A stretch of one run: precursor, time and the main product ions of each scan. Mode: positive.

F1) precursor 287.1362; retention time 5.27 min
70.0692 (19), 84.9616 (10), 95.0880 (44), 113.0600 (72), 140.0717 (27), 188.0629 (100)

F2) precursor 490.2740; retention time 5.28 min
70.0638 (3), 128.1002 (14), 164.1061 (23), 198.1032 (28), 226.1181 (12), 230.1355 (99), 248.1459 (25), 263.1728 (58), 265.1920 (13), 291.1673 (37), 293.1807 (82), 311.1943 (81), 311.2143 (21), 321.1797 (100), 339.1745 (22), 357.2039 (23), 393.1187 (59), 406.2259 (48)

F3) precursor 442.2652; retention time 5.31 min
127.0887 (5), 136.0589 (11), 155.0739 (3), 180.1058 (12), 186.0735 (3), 215.1326 (13), 215.1457 (7), 272.1628 (11), 280.1070 (100), 442.2657 (43)

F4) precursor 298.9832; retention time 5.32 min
154.0660 (46), 154.0713 (18), 156.1414 (65), 167.0596 (10), 169.0745 (68), 181.0697 (10), 181.0831 (30), 182.0815 (30), 193.0019 (10), 193.0823 (10), 195.0882 (52), 203.0148 (42), 206.0848 (43), 207.0229 (11), 211.0804 (43), 248.9866 (35), 250.9647 (24), 250.9866 (83), 253.1291 (47), 281.0474 (100), 283.0331 (25), 283.0466 (75)

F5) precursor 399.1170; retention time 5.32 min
70.0681 (11), 72.0840 (2), 84.0838 (3), 116.0689 (6), 125.0738 (28), 183.1523 (10), 199.0533 (100), 260.9587 (15)

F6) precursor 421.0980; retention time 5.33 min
70.0630 (4), 70.0696 (5), 72.0805 (6), 120.0821 (18), 173.0878 (13), 173.0951 (20), 176.1097 (10), 188.0327 (3), 221.1209 (7), 339.1877 (14), 357.1655 (9), 421.0973 (100)

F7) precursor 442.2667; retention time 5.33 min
61.0154 (2), 70.0673 (9), 72.0835 (7), 129.1029 (3), 136.0599 (27), 162.0496 (4), 181.0508 (6), 188.0369 (9), 203.0742 (6), 215.1353 (36), 280.1016 (100), 442.2727 (23)

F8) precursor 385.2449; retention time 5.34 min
70.0664 (13), 72.0818 (5), 84.0797 (12), 86.0933 (5), 134.0262 (6), 158.1202 (100), 272.1862 (26), 293.0635 (55)

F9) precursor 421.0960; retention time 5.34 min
70.0669 (5), 86.0969 (5), 120.0829 (6), 154.0573 (4), 156.8860 (2), 173.0931 (13), 181.0622 (2), 216.1555 (2), 221.1272 (4), 281.0857 (10), 421.0992 (100)

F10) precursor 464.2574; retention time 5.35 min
70.0693 (8), 73.0483 (6), 81.0335 (4), 144.0821 (5), 149.0237 (8), 188.0937 (6), 221.1257 (15), 221.1368 (7), 233.1378 (10), 236.0887 (21), 249.1203 (11), 251.1379 (11), 269.1516 (11), 315.1629 (4), 343.0034 (26), 365.1724 (30), 380.2300 (100), 410.2311 (5), 429.1030 (14), 431.0786 (5), 446.1590 (38), 464.2622 (19)

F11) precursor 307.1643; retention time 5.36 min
72.0846 (14), 82.9862 (19), 84.9577 (4), 86.0980 (19), 102.0556 (4), 131.0069 (9), 140.9090 (15), 158.0798 (44), 184.9474 (33), 186.9911 (6), 194.0851 (54), 214.9568 (30), 307.1680 (100)

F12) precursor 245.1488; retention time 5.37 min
56.9648 (3), 69.0757 (5), 70.9788 (1), 72.9337 (1), 86.0992 (100), 98.9797 (2), 120.0839 (7), 128.1007 (5), 128.1105 (33), 134.8929 (12), 146.9745 (4), 152.9024 (2), 153.0639 (4), 162.8977 (6), 170.9121 (6), 180.8960 (8), 196.9336 (6)

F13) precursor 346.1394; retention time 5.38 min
86.1023 (4), 91.0582 (8), 110.0706 (29), 130.0604 (9), 143.0463 (5), 143.0782 (50), 158.0939 (100), 166.0633 (15), 167.0714 (10), 168.0872 (10), 184.0916 (27), 240.0963 (25), 254.0648 (38), 328.1365 (7)

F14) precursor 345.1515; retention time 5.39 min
83.0628 (3), 110.0718 (19), 152.0745 (7), 152.0858 (14), 183.0898 (100), 184.0307 (2), 299.0526 (13), 345.1531 (31)

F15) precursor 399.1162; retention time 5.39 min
70.0655 (4), 72.0830 (9), 140.9231 (19), 153.0480 (11), 185.1620 (25), 199.0534 (100), 211.1550 (10), 213.1644 (7), 214.9526 (25), 245.0018 (7), 260.9686 (33), 399.1166 (30)

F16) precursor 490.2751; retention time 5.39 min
116.0749 (3), 194.1208 (13), 196.1296 (13), 198.1110 (34), 212.1261 (35), 230.1373 (85), 263.1707 (88), 291.1702 (67), 293.1803 (36), 311.2002 (64), 321.1787 (24), 328.2168 (11), 329.2200 (55), 339.1886 (11), 347.2078 (23), 357.2104 (23), 406.2282 (100), 406.2415 (30), 436.2436 (13), 454.2380 (13), 454.2793 (26), 472.2572 (7)

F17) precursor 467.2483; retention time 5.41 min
55.0594 (2), 60.0453 (2), 70.0680 (4), 72.0829 (20), 136.0734 (9), 159.0854 (8), 159.1139 (100), 165.0436 (11), 182.0784 (22), 187.1086 (77), 199.0432 (9), 199.0577 (3), 281.1443 (69), 286.1746 (64)

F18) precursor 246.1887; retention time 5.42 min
84.0806 (6), 84.9589 (2), 86.0978 (100), 87.1008 (53), 201.0439 (3)

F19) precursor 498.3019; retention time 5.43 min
72.0829 (3), 84.0495 (2), 86.1016 (1), 115.0804 (1), 142.0959 (2), 158.0893 (4), 175.1161 (4), 197.1329 (5), 239.1461 (2), 257.1573 (4), 286.0991 (1), 324.1695 (4), 498.3063 (100)

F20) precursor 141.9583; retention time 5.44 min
55.0578 (16), 55.9373 (100), 56.0566 (4), 56.9433 (97), 56.9504 (25), 56.9674 (17), 67.9315 (5), 72.9358 (63), 79.0529 (5), 97.9701 (35), 100.9266 (17)

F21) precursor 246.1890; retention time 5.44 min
55.0657 (1), 70.0785 (6), 84.0837 (3), 86.0987 (100), 87.1008 (94), 133.1064 (3), 156.0939 (11), 156.1000 (7), 200.1882 (12), 201.0388 (22), 228.1129 (5), 228.1343 (5), 228.1630 (3)

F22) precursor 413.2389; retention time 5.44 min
55.0586 (2), 70.0676 (45), 136.0748 (5), 139.0846 (3), 157.0965 (17), 158.0987 (6), 159.1055 (2), 167.0832 (5), 183.1485 (4), 185.0924 (10), 203.1153 (5), 204.1193 (6), 229.1545 (100), 231.1142 (3), 264.1308 (2), 296.1020 (2), 300.1525 (5), 316.1703 (2), 316.1873 (12), 326.1618 (2), 395.2358 (3), 413.2356 (22)

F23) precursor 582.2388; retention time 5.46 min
72.0827 (18), 120.0815 (10), 134.0475 (4), 187.1091 (15), 191.1246 (7), 217.0953 (11), 221.0795 (17), 231.1088 (5), 232.1097 (6), 235.0950 (13), 235.1074 (4), 253.0916 (1), 263.1031 (71), 302.1428 (11), 320.1384 (8), 362.1759 (45), 431.1840 (7), 449.1981 (7), 449.2184 (11), 582.2352 (100)

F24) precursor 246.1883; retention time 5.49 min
69.0675 (3), 70.0696 (7), 72.9373 (2), 77.0358 (2), 86.0978 (100), 87.1004 (82), 115.0569 (2), 127.0529 (6), 130.0595 (2), 132.0986 (6), 142.0714 (4), 143.0755 (10), 154.0641 (9), 156.0728 (9), 158.0919 (7), 167.0743 (13), 168.0889 (5), 201.0428 (5)

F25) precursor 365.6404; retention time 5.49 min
118.0664 (7), 120.0822 (8), 130.0668 (20), 143.0777 (24), 154.0694 (16), 157.0989 (11), 158.0944 (100), 159.1067 (7), 168.0843 (7), 169.0894 (9), 188.0693 (15), 207.0206 (12), 214.0890 (25), 218.1319 (23), 223.0506 (10), 223.0646 (12), 231.1082 (20), 233.1634 (8), 269.0414 (8), 269.0594 (52), 270.0684 (20), 342.0783 (16)

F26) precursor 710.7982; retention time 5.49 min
143.0715 (7), 146.0575 (3), 158.0973 (51), 159.1029 (10), 168.0788 (4), 168.0880 (3), 188.0708 (20), 189.0736 (4), 214.0862 (19), 223.0607 (3), 231.1114 (100), 232.1210 (22), 269.0396 (3), 269.0540 (16), 269.0669 (14), 270.0595 (13), 342.0784 (48), 343.0826 (17), 497.5781 (6), 499.1652 (97), 500.1624 (58), 500.1810 (13)

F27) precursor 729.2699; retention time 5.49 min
130.0667 (1), 158.0945 (11), 158.1054 (3), 182.0374 (2), 188.0654 (2), 214.0874 (2), 223.0681 (3), 225.0634 (2), 231.1067 (13), 253.0895 (2), 269.0604 (31), 269.0817 (9), 342.0602 (7), 342.0854 (25), 380.0186 (3), 380.0343 (3), 384.1405 (5), 499.1634 (100), 499.2105 (1), 499.2290 (2), 517.1654 (6), 610.1409 (5)

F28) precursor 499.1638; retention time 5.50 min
146.0649 (6), 158.0917 (32), 158.1044 (43), 188.0682 (23), 205.1021 (5), 223.0616 (56), 231.1110 (41), 269.0638 (100), 269.1108 (39), 342.0737 (56)

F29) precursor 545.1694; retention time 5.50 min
143.0672 (2), 158.0968 (52), 223.0484 (15), 223.0612 (3), 231.1142 (20), 241.0723 (3), 269.0569 (63), 269.0893 (3), 325.0527 (5), 342.0649 (21), 342.0836 (47), 482.1267 (4), 499.1603 (100)

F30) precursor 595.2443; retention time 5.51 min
117.0522 (4), 143.0760 (3), 146.0603 (5), 154.0668 (7), 158.0993 (44), 168.0806 (2), 168.0915 (4), 188.0697 (10), 214.0833 (29), 223.0575 (3), 231.1138 (82), 269.0374 (6), 269.0578 (38), 275.0827 (7), 287.0735 (5), 342.0785 (36), 342.0990 (9), 355.0650 (2), 499.1645 (100), 505.1892 (6)

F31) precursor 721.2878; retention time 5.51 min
96.0045 (6), 116.0715 (26), 158.0968 (4), 214.0863 (15), 231.1101 (33), 253.0885 (13), 253.1017 (6), 342.0770 (4), 342.0857 (20), 401.1067 (4), 491.1989 (18), 499.1659 (47), 521.1448 (100), 521.1980 (9)

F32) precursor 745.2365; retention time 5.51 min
130.0628 (6), 143.0756 (3), 158.0950 (20), 159.1013 (2), 214.0878 (5), 228.9876 (2), 230.1167 (5), 231.1129 (9), 232.1248 (2), 241.0439 (3), 285.0315 (4), 357.0429 (3), 358.0487 (19), 386.0768 (3), 386.0989 (3), 442.0963 (2), 469.1294 (2), 471.1367 (4), 471.1745 (3), 515.1310 (100), 517.1576 (2), 745.2461 (10)

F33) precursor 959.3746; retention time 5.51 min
158.0975 (4), 231.1120 (18), 269.0344 (5), 269.0638 (17), 342.0735 (18), 342.0854 (3), 499.1636 (77), 499.1977 (2), 499.2576 (9), 639.1271 (2), 729.2145 (12), 729.2628 (100), 729.3401 (9), 767.2146 (14), 767.2396 (8)

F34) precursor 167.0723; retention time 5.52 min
56.9685 (11), 62.9849 (3), 63.0261 (8), 71.9536 (18), 84.9602 (100), 89.0433 (20), 113.0396 (7), 139.0389 (12), 139.0532 (52), 140.0495 (89), 167.0724 (79)

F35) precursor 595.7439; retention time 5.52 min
128.0538 (6), 143.0738 (20), 156.0816 (5), 158.0968 (26), 159.0982 (20), 167.0737 (11), 168.0798 (5), 188.0703 (14), 214.0766 (8), 214.0947 (11), 231.1099 (35), 231.1211 (47), 232.1157 (37), 269.0508 (12), 269.0699 (23), 270.0587 (31), 342.0629 (3), 342.0871 (40), 343.0776 (40), 499.1646 (100), 500.1647 (44), 500.1880 (44)

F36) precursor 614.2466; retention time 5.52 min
158.0989 (34), 159.0920 (9), 188.0751 (5), 214.0829 (8), 231.1142 (50), 231.1283 (11), 269.1246 (48), 297.1095 (6), 380.0183 (28), 383.0268 (14), 384.1345 (100), 384.1523 (93), 384.1667 (14), 453.0252 (8), 614.2426 (36)

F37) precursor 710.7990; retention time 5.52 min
144.0781 (2), 146.0562 (4), 158.0979 (36), 159.0946 (6), 159.1036 (4), 168.0765 (2), 188.0682 (16), 189.0780 (6), 214.0889 (26), 231.1119 (81), 232.1111 (11), 232.1275 (5), 269.0637 (35), 270.0588 (1), 270.0680 (5), 342.0780 (46), 343.0820 (12), 499.1661 (100), 500.1574 (42), 500.1765 (13), 500.1995 (4)

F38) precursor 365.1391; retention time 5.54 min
70.0686 (3), 130.0668 (13), 130.9963 (4), 141.0690 (3), 143.0729 (45), 154.0639 (12), 156.0827 (14), 158.0966 (100), 159.0934 (3), 168.0787 (41), 188.0607 (4), 188.0757 (9), 188.0878 (4), 189.0713 (2), 196.0468 (11), 214.0799 (8), 214.0865 (10), 223.0527 (33), 225.0745 (3), 231.1100 (20), 269.0577 (50), 269.0790 (4)

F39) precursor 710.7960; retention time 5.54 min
144.0708 (3), 146.0574 (12), 154.0659 (2), 158.0969 (37), 159.0947 (2), 159.1077 (5), 168.0791 (9), 189.0859 (5), 214.0872 (22), 215.0871 (7), 223.0472 (3), 231.1135 (96), 232.1142 (15), 232.1264 (8), 269.0626 (34), 270.0571 (4), 342.0788 (52), 343.0673 (5), 343.0856 (13), 499.1634 (100), 500.1743 (67), 517.1522 (9)

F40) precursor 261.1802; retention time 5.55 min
56.0530 (18), 57.0371 (2), 57.0597 (3), 60.0439 (2), 69.0723 (24), 74.0620 (45), 84.0437 (3), 84.0515 (4), 86.0979 (100), 102.0568 (9), 130.0857 (35), 130.9982 (2), 132.1038 (4), 142.1201 (3), 143.0764 (3), 143.1216 (2), 148.0961 (67), 154.0696 (3), 156.0797 (2), 158.0772 (7), 170.0889 (2), 189.1297 (1)

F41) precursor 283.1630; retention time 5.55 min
170.0387 (100), 190.9917 (5)

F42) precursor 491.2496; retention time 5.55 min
86.1011 (3), 130.0665 (8), 143.0718 (7), 144.0822 (3), 148.0956 (9), 154.0646 (5), 156.0818 (5), 157.0912 (5), 158.0955 (66), 168.0807 (14), 170.0931 (4), 185.1124 (3), 188.0715 (18), 214.0855 (47), 231.1110 (100), 243.1708 (3), 261.1777 (17), 261.1899 (3), 269.0475 (4), 312.2016 (3), 455.1770 (3), 473.1977 (3)

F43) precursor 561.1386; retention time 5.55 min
130.0639 (19), 143.0726 (10), 144.0822 (5), 154.0574 (10), 158.0985 (90), 183.0789 (8), 184.1038 (3), 185.1076 (11), 215.0914 (6), 231.1145 (100), 283.1313 (7), 283.1432 (3), 358.0272 (8), 358.0423 (13), 358.0659 (19), 471.1369 (9), 515.1052 (30), 515.1376 (53), 515.1495 (9), 515.1682 (5)

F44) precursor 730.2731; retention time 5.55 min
158.0939 (13), 159.1043 (17), 224.0613 (3), 269.0645 (16), 270.0624 (15), 270.0693 (9), 342.0669 (26), 343.0710 (7), 343.0826 (12), 499.1460 (12), 499.1714 (22), 500.1562 (100), 730.2730 (24)

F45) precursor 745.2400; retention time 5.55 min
130.0573 (3), 130.0704 (4), 158.0983 (33), 159.1008 (5), 224.0137 (2), 231.1129 (20), 243.0598 (5), 285.0282 (13), 313.0469 (4), 313.0657 (5), 314.0685 (2), 341.0250 (4), 357.0411 (4), 358.0410 (41), 386.0753 (4), 471.1553 (15), 514.1597 (13), 515.0986 (17), 515.1341 (100), 515.1666 (12), 515.2030 (15), 745.2369 (27)

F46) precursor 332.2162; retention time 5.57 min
72.0821 (4), 74.0581 (4), 86.0960 (33), 86.1062 (4), 101.0670 (19), 130.0641 (16), 131.0665 (11), 159.1013 (9), 187.1436 (100), 215.1387 (14), 231.1679 (28)

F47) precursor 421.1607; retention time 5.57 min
120.0820 (61), 132.0782 (15), 134.0529 (18), 147.0479 (21), 164.0688 (22), 166.0851 (30), 178.0868 (18), 192.0630 (70), 192.0760 (16), 231.1160 (58), 244.1069 (13), 277.1143 (100), 287.1045 (13), 289.1061 (20), 337.1798 (12), 339.1357 (17), 355.1315 (88), 385.1195 (17), 385.1398 (15), 385.1526 (30), 403.1487 (29), 403.1855 (14)

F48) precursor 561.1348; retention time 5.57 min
130.0634 (16), 143.0731 (36), 144.0793 (10), 154.0640 (14), 158.0981 (100), 168.0852 (7), 169.0884 (4), 170.0937 (11), 182.0850 (4), 214.0688 (12), 214.0843 (8), 228.0085 (8), 231.1125 (77), 241.0450 (4), 285.0251 (37), 314.0588 (5), 358.0618 (47), 498.1090 (6), 515.0989 (25), 515.1138 (12), 515.1346 (43), 515.1531 (44)

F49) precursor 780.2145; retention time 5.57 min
158.0956 (21), 185.0938 (11), 188.0654 (9), 214.0812 (3), 214.0876 (14), 230.0952 (6), 231.1114 (100)

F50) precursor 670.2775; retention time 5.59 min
120.0827 (12), 158.0983 (59), 188.0709 (22), 189.0723 (19), 193.0675 (15), 214.0850 (34), 231.1071 (47), 231.1190 (25), 232.1144 (55), 277.1225 (45), 278.1203 (45), 373.1304 (37), 374.1313 (26), 385.1598 (21), 386.1645 (16), 403.1479 (16), 421.1395 (17), 421.1585 (64), 422.1378 (44), 422.1690 (100), 652.2030 (21), 670.2806 (14)

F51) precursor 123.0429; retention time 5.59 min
50.0211 (39), 51.0259 (78), 55.0215 (4), 55.9367 (13), 55.9427 (3), 65.0419 (14), 72.9369 (4), 72.9408 (6), 77.0391 (100), 78.0324 (1), 81.9387 (20), 95.0505 (20), 103.0560 (2)

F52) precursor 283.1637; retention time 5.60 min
56.9413 (6), 98.9677 (5), 147.0437 (3), 158.0964 (6), 162.9688 (6), 170.0410 (100), 172.9361 (5), 283.1608 (38)

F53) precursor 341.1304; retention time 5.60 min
84.0418 (16), 91.0541 (11), 143.0741 (83), 152.0648 (53), 156.0272 (100), 156.0870 (14), 158.0938 (90), 159.0890 (7), 166.0760 (22), 167.0677 (56), 168.0701 (60), 170.0808 (45), 184.0692 (8), 185.1136 (23), 265.0737 (9)

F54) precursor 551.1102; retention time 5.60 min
154.0616 (4), 156.0720 (4), 158.0967 (90), 159.1023 (18), 160.1329 (15), 189.0752 (12), 214.0772 (4), 214.0951 (25), 231.1106 (100), 461.0205 (6)

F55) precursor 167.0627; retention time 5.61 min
55.9655 (14), 56.9698 (7), 71.9529 (12), 74.9312 (12), 84.9596 (100), 139.0326 (5), 140.0491 (78)

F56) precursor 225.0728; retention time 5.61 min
56.9682 (10), 70.0287 (2), 77.0430 (7), 82.9845 (2), 84.9605 (2), 114.9983 (12), 121.0003 (19), 125.0513 (8), 134.9839 (7), 135.0044 (4), 143.0727 (5), 147.9052 (9), 162.9511 (10), 164.9687 (12), 166.9777 (7), 166.9854 (2), 182.9854 (8), 190.9957 (8), 192.9991 (100), 207.0271 (5), 209.0281 (96), 211.0125 (8)

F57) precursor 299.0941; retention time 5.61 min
73.0503 (12), 79.0566 (9), 156.1403 (42), 166.0490 (4), 191.0035 (14), 192.9966 (19), 194.9798 (21), 207.0099 (20), 209.0229 (44), 248.9890 (5), 250.9906 (89), 252.9630 (22), 267.0180 (61), 283.0437 (100)

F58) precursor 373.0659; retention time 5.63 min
72.0834 (4), 73.0495 (24), 75.0471 (6), 120.0866 (4), 133.0101 (9), 158.0946 (6), 180.9652 (10), 192.0012 (5), 250.9601 (4), 250.9789 (28), 251.9641 (14), 252.9657 (43), 266.9960 (16), 267.0153 (17), 268.0024 (34), 268.9935 (100), 281.0556 (37), 283.0454 (19), 283.0814 (4), 287.0045 (2), 341.0327 (2), 357.0696 (47)

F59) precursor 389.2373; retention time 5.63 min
72.0864 (9), 73.0461 (5), 73.0518 (9), 86.0979 (23), 129.1021 (12), 130.0660 (12), 156.0738 (13), 158.0982 (18), 159.0788 (14), 207.0316 (18), 250.9713 (23), 251.9739 (23), 265.0139 (18), 266.9957 (32), 267.9978 (100), 269.0775 (18), 281.0631 (6), 282.0408 (24), 356.0550 (41), 356.0747 (68), 389.2361 (28)

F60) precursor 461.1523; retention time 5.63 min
158.0952 (15), 168.0853 (3), 188.0618 (9), 231.1143 (30), 296.0766 (2), 299.0833 (2), 299.1150 (2), 314.0906 (18), 443.1306 (7), 443.1611 (7), 461.1538 (100)

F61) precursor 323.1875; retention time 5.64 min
56.9722 (9), 81.0326 (11), 86.0944 (4), 87.1026 (15), 109.9890 (17), 156.8852 (15), 160.1399 (10), 161.1380 (25), 213.1272 (23), 239.1578 (6), 287.1716 (100), 305.1685 (10), 305.1837 (7)

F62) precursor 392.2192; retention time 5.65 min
65.0399 (2), 70.0665 (59), 86.0981 (41), 91.0571 (22), 132.1017 (9), 136.0777 (27), 149.0236 (100), 150.0276 (80), 160.1364 (13), 167.0350 (15), 183.1498 (96), 211.1365 (4), 211.1519 (7), 249.1619 (30), 249.1714 (8), 251.9927 (4), 392.2223 (20)

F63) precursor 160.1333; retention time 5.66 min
55.0576 (2), 56.0530 (27), 57.0603 (18), 58.0686 (6), 67.0564 (2), 69.0724 (70), 70.0669 (3), 71.0743 (2), 72.9404 (2), 73.0649 (1), 86.0980 (100), 97.9730 (1)

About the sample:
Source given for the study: vinegar
Instrument: Agilent 5977B,  TripleTOF5600
Material: commercial vinegar
Study: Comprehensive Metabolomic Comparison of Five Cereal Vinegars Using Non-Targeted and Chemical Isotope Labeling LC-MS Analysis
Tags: GC-MS, LC-MS
